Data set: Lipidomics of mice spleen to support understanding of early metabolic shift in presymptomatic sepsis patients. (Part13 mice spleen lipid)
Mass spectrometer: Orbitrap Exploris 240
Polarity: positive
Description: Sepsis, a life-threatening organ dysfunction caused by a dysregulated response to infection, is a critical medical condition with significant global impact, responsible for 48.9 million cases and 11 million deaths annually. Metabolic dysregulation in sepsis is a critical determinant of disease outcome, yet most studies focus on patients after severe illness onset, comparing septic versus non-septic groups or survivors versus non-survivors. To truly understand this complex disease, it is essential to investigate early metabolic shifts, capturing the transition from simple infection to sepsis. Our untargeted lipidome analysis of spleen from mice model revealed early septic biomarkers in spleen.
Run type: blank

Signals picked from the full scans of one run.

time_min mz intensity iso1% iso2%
17.62 869.647 7.2e4 - -
17.62 769.566 6.5e4 - -
17.62 835.616 5.3e4 - -
17.63 557.446 6.2e4 - -
17.63 614.409 5.6e4 - -
17.63 352.898 5.6e4 - -
17.64 817.276 7.6e4 - -
17.64 859.629 6.5e4 - -
17.64 895.335 6.5e4 - -
17.64 775.690 6.4e4 - -
17.64 652.412 5.0e4 - -
17.66 832.607 9.4e4 - -
17.66 779.578 8.1e4 - -
17.66 824.604 5.8e4 61 -
17.66 653.409 5.4e4 - -
17.66 832.240 5.1e4 - -
17.66 280.890 4.8e4 - -
17.67 784.574 8.8e4 - -
17.67 631.393 5.4e4 - -
17.67 848.628 5.0e4 - -
17.69 992.959 1.1e5 80 -
17.69 941.852 9.1e4 - -
17.69 578.437 6.9e4 - -
17.69 753.554 6.8e4 - -
17.69 800.716 5.0e4 - -
17.70 936.895 1.8e5 66 -
17.70 607.458 7.7e4 - -
17.70 579.361 5.3e4 - -
17.70 251.185 5.2e4 - -
17.70 796.743 5.1e4 - -
17.71 837.291 7.4e4 - -
17.71 714.525 6.0e4 - -
17.71 830.610 5.8e4 - -
17.71 508.457 4.9e4 - -
17.72 624.138 6.9e4 - -
17.72 595.372 5.7e4 - -
17.72 1071.792 5.4e4 - -
17.73 780.573 5.9e4 - -
17.73 983.716 5.8e4 - -
17.73 587.868 5.8e4 - -
